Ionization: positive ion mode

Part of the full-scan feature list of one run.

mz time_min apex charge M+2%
1049.210 4.23 1.6e1 - -
978.123 4.25 6.5e1 1 -
495.103 4.25 4.7e1 - -
517.038 4.25 3.4e1 - -
465.855 4.25 3.0e1 - -
948.196 4.25 2.4e1 - -
186.953 4.26 3.0e1 - -
479.113 4.26 2.8e1 - -
113.962 4.27 3.4e1 - -
757.197 4.27 2.9e1 - -
339.077 4.27 2.4e1 - -
1079.252 4.27 2.2e1 - -
1227.244 4.29 3.4e1 - -
533.167 4.29 1.3e1 - -
595.727 4.30 7.7e1 - -
1836.358 4.30 5.7e1 1 92
1240.231 4.30 2.2e1 - -
633.108 4.30 4.8e1 - -
325.036 4.31 2.5e1 - -
738.050 4.31 2.5e1 - -
130.964 4.34 4.2e1 - -
834.225 4.34 1.4e1 - -
177.051 4.35 2.6e1 - -
186.949 4.35 2.5e1 - -
482.211 4.35 2.5e1 - -
581.150 4.36 4.4e1 - -
321.087 4.36 2.5e1 - -
239.128 4.36 7.9e1 - -
207.059 4.36 3.2e1 - -
128.950 4.38 3.9e1 - -
105.030 4.39 4.7e1 - -
403.161 4.39 2.3e1 - -
472.007 4.39 1.9e1 - -
483.137 4.40 2.0e1 - -
386.161 4.41 1.7e1 - -
663.117 4.42 4.2e1 - -
649.124 4.42 2.8e1 - -
465.115 4.42 2.2e1 - -
676.089 4.42 1.5e1 - -
155.029 4.43 3.9e1 - -
832.098 4.43 1.9e1 - -
483.239 4.44 3.6e1 - -
1213.209 4.45 6.2e1 - -
1069.263 4.45 6.1e1 - -
602.262 4.45 4.2e1 - -
1123.178 4.46 7.6e1 - -
1091.233 4.46 6.2e1 - -
1603.377 4.46 4.4e1 - -
558.111 4.46 4.1e1 - -
588.044 4.46 3.3e1 - -
610.166 4.46 1.8e1 - -
804.407 4.47 3.4e1 - -
562.089 4.47 3.0e1 - -
141.957 4.47 3.1e1 - -
804.416 4.47 2.3e1 - -
449.099 4.48 1.9e1 - -
582.137 4.50 6.1e1 - -
159.964 4.50 1.3e1 - -
737.054 4.51 7.3e1 3 -
597.149 4.53 4.4e1 - -
568.147 4.53 3.1e1 - -
177.049 4.53 1.4e1 - -
336.184 4.54 5.7e1 - -
587.123 4.55 4.7e1 - -
532.022 4.56 2.9e1 - -
637.168 4.56 2.4e1 - -
280.165 4.56 1.4e1 - -
141.958 4.57 2.8e1 - -
604.270 4.57 3.8e1 - -
386.101 4.58 1.9e1 - -
158.002 4.58 1.2e1 - -
654.132 4.59 8.1e1 - -
655.148 4.59 6.7e1 - -
127.034 4.59 2.3e1 - -
787.192 4.59 1.9e1 - -
618.247 4.60 8.1e1 - -
186.954 4.60 2.9e1 - -
145.047 4.60 1.6e1 - -
112.010 4.60 1.5e1 - -
186.950 4.61 3.0e1 - -
110.015 4.61 1.2e1 - -
461.759 4.62 4.7e1 - -
107.066 4.63 1.7e1 - -
356.217 4.63 5.7e1 - -
163.129 4.63 5.6e1 - -
235.175 4.63 2.1e1 - -
112.013 4.63 1.5e1 - -
370.237 4.64 6.5e1 - -
342.211 4.64 4.6e1 - -
233.078 4.65 7.8e1 - -
577.143 4.65 6.4e1 - -
575.128 4.65 1.3e1 - -
358.132 4.66 6.0e1 - -
536.139 4.66 5.0e1 - -
137.059 4.67 3.7e1 - -
157.997 4.67 1.7e1 - -
757.178 4.68 4.3e1 - -
500.032 4.69 4.6e1 - -
332.184 4.70 3.5e1 - -
147.044 4.70 1.9e1 - -
